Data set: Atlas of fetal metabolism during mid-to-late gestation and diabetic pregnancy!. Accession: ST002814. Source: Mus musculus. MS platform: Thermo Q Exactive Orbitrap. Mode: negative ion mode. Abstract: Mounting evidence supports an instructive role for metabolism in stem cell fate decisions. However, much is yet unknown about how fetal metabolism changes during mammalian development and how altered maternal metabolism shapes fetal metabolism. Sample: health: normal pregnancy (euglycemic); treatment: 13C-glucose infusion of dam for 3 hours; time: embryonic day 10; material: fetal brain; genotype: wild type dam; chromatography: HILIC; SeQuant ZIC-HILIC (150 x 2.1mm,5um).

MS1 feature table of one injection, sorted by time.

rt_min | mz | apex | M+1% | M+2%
0.26 | 106.0393 | 3.0e4 | - | -
0.43 | 182.9904 | 7.3e4 | - | -
0.43 | 166.0757 | 3.2e4 | - | -
0.43 | 184.9880 | 2.6e4 | - | -
0.54 | 167.0518 | 2.4e4 | - | -
0.60 | 232.9231 | 1.1e4 | - | -
0.66 | 182.9371 | 7.4e4 | - | -
0.77 | 182.9293 | 3.2e4 | - | -
1.00 | 166.0599 | 2.4e4 | - | -
1.11 | 182.9297 | 2.9e4 | - | -
1.17 | 182.9385 | 3.1e4 | - | -
1.17 | 184.9519 | 2.4e4 | - | -
1.17 | 184.9855 | 2.3e4 | - | -
1.22 | 166.0769 | 3.0e4 | - | -
1.33 | 182.9874 | 9.2e4 | - | -
1.38 | 838.5556 | 2.9e5 | - | -
1.38 | 832.5085 | 2.8e5 | - | -
1.38 | 332.1721 | 1.8e5 | - | -
1.43 | 746.5086 | 3.3e5 | - | -
1.43 | 121.3207 | 3.1e5 | - | -
1.43 | 722.5086 | 3.0e5 | - | -
1.43 | 77.4776 | 2.9e5 | - | -
1.43 | 772.5232 | 2.3e5 | - | -
1.43 | 740.5188 | 2.1e5 | - | -
1.43 | 750.5397 | 1.8e5 | - | -
1.43 | 742.5338 | 1.5e5 | - | -
1.48 | 409.3091 | 3.3e5 | - | -
1.48 | 564.3404 | 3.1e5 | - | -
1.48 | 325.3096 | 2.9e5 | - | -
1.48 | 397.2238 | 2.5e5 | - | -
1.48 | 840.5335 | 2.5e5 | - | -
1.48 | 714.5037 | 2.4e5 | - | -
1.48 | 473.2792 | 2.1e5 | - | -
1.48 | 637.3025 | 1.6e5 | - | -
1.52 | 323.1668 | 2.8e5 | - | -
1.52 | 723.5111 | 2.3e5 | - | -
1.52 | 223.0266 | 2.3e5 | - | -
1.52 | 326.1448 | 2.2e5 | - | -
1.52 | 892.5665 | 1.9e5 | - | -
1.52 | 284.2193 | 1.8e5 | - | -
1.52 | 341.1766 | 1.7e5 | - | -
1.52 | 814.5190 | 1.6e5 | - | -
1.52 | 77.4765 | 1.3e5 | - | -
1.57 | 301.2371 | 2.7e5 | - | -
1.57 | 347.2781 | 2.4e5 | - | -
1.57 | 249.1484 | 2.3e5 | - | -
1.57 | 510.2826 | 1.8e5 | - | -
1.57 | 257.2111 | 1.8e5 | - | -
1.57 | 183.0093 | 1.8e5 | - | -
1.57 | 270.2065 | 1.5e5 | - | -
1.61 | 339.2268 | 3.1e5 | - | -
1.61 | 183.1372 | 2.7e5 | - | -
1.61 | 341.2420 | 2.7e5 | - | -
1.61 | 239.1275 | 2.7e5 | - | -
1.61 | 283.3305 | 2.7e5 | - | -
1.61 | 278.1959 | 2.5e5 | - | -
1.61 | 233.1532 | 2.2e5 | - | -
1.61 | 463.1633 | 2.1e5 | - | -
1.61 | 251.1997 | 2.0e5 | - | -
1.61 | 715.6062 | 1.6e5 | - | -
1.61 | 341.2038 | 1.6e5 | - | -
1.61 | 70.3166 | 1.3e5 | - | -
1.61 | 71.0665 | 1.1e5 | - | -
1.61 | 121.5715 | 1.1e5 | - | -
1.66 | 313.2363 | 3.2e5 | - | -
1.66 | 145.0487 | 3.1e5 | - | -
1.66 | 412.1745 | 2.0e5 | - | -
1.66 | 255.1585 | 2.0e5 | - | -
1.66 | 215.1634 | 1.8e5 | - | -
1.66 | 221.1019 | 1.8e5 | - | -
1.66 | 91.2422 | 1.6e5 | - | -
1.66 | 336.1880 | 1.3e5 | - | -
1.66 | 88.0609 | 8.8e4 | - | -
1.71 | 280.2046 | 3.1e5 | - | -
1.71 | 227.1271 | 3.0e5 | - | -
1.71 | 767.5232 | 2.8e5 | - | -
1.71 | 284.3211 | 2.7e5 | - | -
1.71 | 241.1430 | 2.7e5 | - | -
1.71 | 243.1952 | 2.6e5 | - | -
1.71 | 166.0386 | 2.4e5 | - | -
1.71 | 310.3099 | 2.3e5 | - | -
1.71 | 524.2956 | 2.2e5 | - | -
1.71 | 270.1152 | 2.1e5 | - | -
1.71 | 290.2112 | 1.8e5 | - | -
1.71 | 480.3066 | 1.8e5 | - | -
1.75 | 500.2750 | 3.2e5 | - | -
1.75 | 255.2616 | 3.1e5 | - | -
1.75 | 306.2054 | 2.9e5 | - | -
1.75 | 283.2980 | 2.8e5 | - | -
1.75 | 169.0852 | 2.4e5 | - | -
1.75 | 258.1149 | 2.0e5 | - | -
1.75 | 184.1325 | 1.7e5 | - | -
1.75 | 421.1531 | 1.5e5 | - | -
1.75 | 720.8926 | 1.5e5 | - | -
1.75 | 524.2751 | 1.4e5 | - | -
1.75 | 182.9351 | 1.0e5 | - | -
1.80 | 465.1415 | 3.1e5 | - | -
1.80 | 324.2163 | 2.6e5 | - | -
1.80 | 433.1478 | 2.3e5 | - | -
1.80 | 478.2907 | 1.9e5 | - | -
1.80 | 257.1377 | 1.8e5 | - | -
1.80 | 201.1478 | 1.6e5 | - | -
1.80 | 287.1842 | 1.3e5 | - | -
1.80 | 299.1848 | 1.0e5 | - | -
1.85 | 253.0705 | 3.3e5 | - | -
1.85 | 280.3079 | 2.9e5 | - | -
1.85 | 155.0694 | 2.8e5 | - | -
1.85 | 99.0433 | 2.7e5 | - | -
1.85 | 580.3222 | 2.7e5 | - | -
1.85 | 213.1115 | 2.4e5 | - | -
1.85 | 307.2102 | 1.5e5 | - | -
1.85 | 344.2423 | 1.3e5 | - | -
1.90 | 201.1113 | 2.6e5 | - | -
1.90 | 760.5092 | 1.3e5 | - | -
1.94 | 173.1164 | 3.2e5 | - | -
1.94 | 154.0854 | 3.0e5 | - | -
1.94 | 300.1800 | 2.8e5 | - | -
1.94 | 213.1591 | 2.4e5 | - | -
1.94 | 145.1214 | 2.3e5 | - | -
1.94 | 183.1008 | 1.9e5 | - | -
1.94 | 311.0752 | 1.5e5 | - | -
1.94 | 194.9868 | 1.5e5 | - | -
1.94 | 197.0802 | 1.4e5 | - | -
1.94 | 238.1259 | 1.4e5 | - | -
1.94 | 241.1061 | 1.3e5 | - | -
1.94 | 243.1220 | 1.2e5 | - | -
1.94 | 239.0908 | 1.1e5 | - | -
1.94 | 211.0958 | 1.1e5 | - | -
1.94 | 213.0752 | 9.3e4 | - | -
1.94 | 723.5125 | 7.0e4 | - | -
1.99 | 243.1585 | 3.2e5 | - | -
1.99 | 143.0695 | 3.0e5 | - | -
1.99 | 242.1382 | 2.6e5 | - | -
1.99 | 152.5327 | 2.5e5 | - | -
1.99 | 173.0801 | 2.3e5 | - | -
1.99 | 189.1113 | 2.2e5 | - | -
1.99 | 140.0698 | 1.9e5 | - | -
1.99 | 229.1429 | 1.6e5 | - | -
1.99 | 217.1064 | 1.6e5 | - | -
1.99 | 215.1271 | 1.5e5 | - | -
1.99 | 175.0956 | 1.4e5 | - | -
1.99 | 245.1378 | 1.4e5 | - | -
1.99 | 205.1065 | 1.3e5 | - | -
1.99 | 259.1171 | 1.2e5 | - | -
1.99 | 215.0906 | 1.2e5 | - | -
1.99 | 227.0909 | 1.2e5 | - | -
1.99 | 271.1533 | 1.0e5 | - | -
1.99 | 289.1278 | 8.2e4 | - | -
2.04 | 178.0253 | 3.0e5 | - | -
2.04 | 192.0647 | 1.8e5 | - | -
2.04 | 137.0226 | 1.8e5 | - | -
2.04 | 221.1375 | 1.1e5 | - | -
2.09 | 151.0381 | 1.9e5 | - | -
2.09 | 208.0268 | 6.1e4 | - | -
2.09 | 244.9629 | 4.8e4 | - | -
2.14 | 139.0052 | 6.5e4 | - | -
2.14 | 310.1279 | 5.1e4 | - | -
2.14 | 187.0593 | 4.6e4 | - | -
2.14 | 231.1334 | 4.5e4 | - | -
2.19 | 214.9863 | 2.9e5 | - | -
2.19 | 206.0205 | 1.8e5 | - | -
2.19 | 665.2975 | 1.3e5 | 40 | -
2.19 | 103.0747 | 8.1e4 | - | -
2.19 | 189.0287 | 6.4e4 | - | -
2.19 | 78.9569 | 4.5e4 | - | -
2.19 | 253.0846 | 4.2e4 | - | -
2.24 | 242.0056 | 1.8e5 | - | -
2.24 | 178.0128 | 3.7e4 | - | -
2.29 | 116.9266 | 2.6e5 | - | -
2.29 | 170.0997 | 5.9e4 | - | -
2.29 | 176.0446 | 4.7e4 | - | -
2.34 | 296.0805 | 1.6e5 | - | -
2.34 | 173.0337 | 1.2e5 | - | -
2.34 | 93.0328 | 1.1e5 | - | -
2.34 | 149.0259 | 8.0e4 | - | -
2.34 | 361.0438 | 7.3e4 | - | -
2.34 | 182.9697 | 6.9e4 | - | -
2.34 | 120.0196 | 5.6e4 | - | -
2.34 | 479.3346 | 5.4e4 | - | -
2.34 | 206.1379 | 5.0e4 | - | -
2.34 | 171.1120 | 5.0e4 | - | -
2.34 | 275.1021 | 3.5e4 | - | -
2.34 | 105.0538 | 2.9e4 | - | -
2.39 | 176.0368 | 2.5e5 | - | -
2.39 | 170.0804 | 1.2e5 | - | -
2.39 | 118.0390 | 9.1e4 | - | -
2.39 | 116.0700 | 5.2e4 | - | -
2.39 | 231.0857 | 4.7e4 | - | -
2.39 | 111.0436 | 3.1e4 | - | -
2.39 | 221.1012 | 3.0e4 | - | -
2.45 | 121.0071 | 1.8e5 | - | -
2.45 | 188.9845 | 8.7e4 | - | -
2.45 | 131.0329 | 6.8e4 | - | -
2.45 | 187.1150 | 6.4e4 | - | -
2.45 | 108.0199 | 5.9e4 | - | -
2.45 | 188.0332 | 4.7e4 | - | -
2.45 | 126.0542 | 4.7e4 | - | -
2.45 | 185.0435 | 3.7e4 | - | -
2.45 | 293.1743 | 3.6e4 | - | -
2.45 | 714.5027 | 2.9e4 | - | -
